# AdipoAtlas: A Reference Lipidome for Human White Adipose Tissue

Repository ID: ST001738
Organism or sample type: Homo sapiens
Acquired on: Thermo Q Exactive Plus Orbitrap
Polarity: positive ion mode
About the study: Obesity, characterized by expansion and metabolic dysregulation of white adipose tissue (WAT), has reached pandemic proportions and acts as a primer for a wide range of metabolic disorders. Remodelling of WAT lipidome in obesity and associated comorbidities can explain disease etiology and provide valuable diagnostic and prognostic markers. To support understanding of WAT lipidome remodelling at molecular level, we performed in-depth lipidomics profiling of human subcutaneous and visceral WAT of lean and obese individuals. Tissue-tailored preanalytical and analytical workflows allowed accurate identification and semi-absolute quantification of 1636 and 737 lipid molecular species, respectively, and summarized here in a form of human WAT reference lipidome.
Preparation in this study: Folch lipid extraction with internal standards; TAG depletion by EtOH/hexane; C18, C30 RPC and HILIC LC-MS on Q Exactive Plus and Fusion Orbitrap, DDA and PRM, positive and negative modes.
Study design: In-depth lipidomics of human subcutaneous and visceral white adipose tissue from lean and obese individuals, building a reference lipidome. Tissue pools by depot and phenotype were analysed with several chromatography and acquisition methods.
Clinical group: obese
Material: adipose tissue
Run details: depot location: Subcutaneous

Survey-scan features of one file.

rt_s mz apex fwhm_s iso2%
2 231.116 3.1e6 12 -
3 259.147 8.2e6 2 4
3 236.071 5.3e6 2 5
5 214.090 3.7e7 2 -
5 157.975 1.6e7 4 -
6 198.185 4.2e6 6 -
10 158.972 3.6e6 27 -
11 157.975 1.6e7 5 1
11 175.985 4.7e6 16 -
13 199.999 5.3e6 26 16
15 200.997 1.3e7 32 14
15 199.039 3.2e6 19 -
17 199.001 3.2e7 32 -
17 181.028 4.1e6 11 -
17 158.012 5.5e6 22 -
18 157.975 1.7e7 7 -
18 159.970 6.6e6 21 -
21 181.028 4.3e6 3 -
23 175.985 4.3e6 11 -
24 159.970 5.9e6 12 -
25 157.975 1.5e7 13 -
26 181.028 3.7e6 6 -
29 215.978 3.6e6 5 9
30 229.010 9.4e6 5 9
35 530.457 4.9e6 9 -
36 446.399 3.6e8 4 4
36 429.373 2.8e8 8 3
36 427.357 1.0e7 9 16
36 419.352 8.1e6 5 -
36 444.384 6.8e6 8 -
36 415.357 6.2e6 9 -
36 431.352 5.6e6 8 -
36 428.389 4.6e6 4 -
37 401.342 5.0e6 6 -
37 440.352 4.6e6 4 -
37 566.412 3.4e6 7 -
37 518.457 3.1e6 10 -
37 484.473 2.8e7 9 -
37 234.185 2.0e7 10 -
37 663.454 1.7e7 8 10
37 556.530 1.5e7 9 -
37 420.332 1.3e7 9 -
37 462.394 1.3e7 9 -
37 464.446 9.6e6 9 -
37 568.530 8.3e6 8 -
37 550.520 6.6e6 7 -
37 538.520 6.2e6 9 -
37 568.428 5.7e6 6 -
37 536.504 4.4e6 8 -
37 463.378 4.4e6 8 -
37 646.613 4.2e6 8 -
37 250.119 4.1e6 8 -
37 403.233 4.0e6 8 -
37 565.405 3.4e6 7 -
37 433.331 3.4e6 7 -
37 620.598 3.4e6 7 -
37 576.507 3.3e6 5 -
37 606.619 3.1e6 8 -
37 440.410 3.0e6 9 -
37 520.509 2.9e6 7 -
37 165.051 2.9e6 8 -
37 570.444 2.8e6 7 -
38 382.368 1.1e8 8 3
38 279.159 1.0e8 8 1
38 428.410 3.8e7 9 3
38 444.405 3.4e7 10 -
38 482.457 2.0e7 9 -
38 638.572 1.9e7 8 -
38 636.556 1.5e7 8 -
38 445.368 1.4e7 9 -
38 391.284 1.1e7 7 -
38 820.739 1.1e7 6 -
38 613.560 1.0e7 7 -
38 873.774 7.9e6 6 -
38 878.808 7.4e6 6 -
38 860.604 7.0e6 8 -
38 680.480 6.6e6 7 -
38 582.510 6.3e6 7 -
38 608.525 6.2e6 8 -
38 634.541 5.3e6 7 -
38 339.289 4.7e6 7 -
38 603.535 4.7e6 8 -
38 309.206 4.6e6 7 -
38 289.274 4.2e6 8 -
38 206.089 4.2e6 8 -
38 818.723 3.8e6 8 -
38 844.739 3.7e6 7 -
38 792.708 3.5e6 6 -
38 870.755 3.3e6 9 -
38 660.557 3.0e6 7 -
38 329.005 2.9e6 8 -
38 896.771 2.8e6 6 -
38 593.414 2.7e6 8 -
38 610.541 2.9e7 8 -
38 306.300 3.4e6 8 -
38 295.210 3.2e6 8 -
39 584.525 1.3e7 7 -
39 165.048 1.2e7 7 -
39 577.519 8.7e6 8 -
39 150.027 4.8e6 7 -
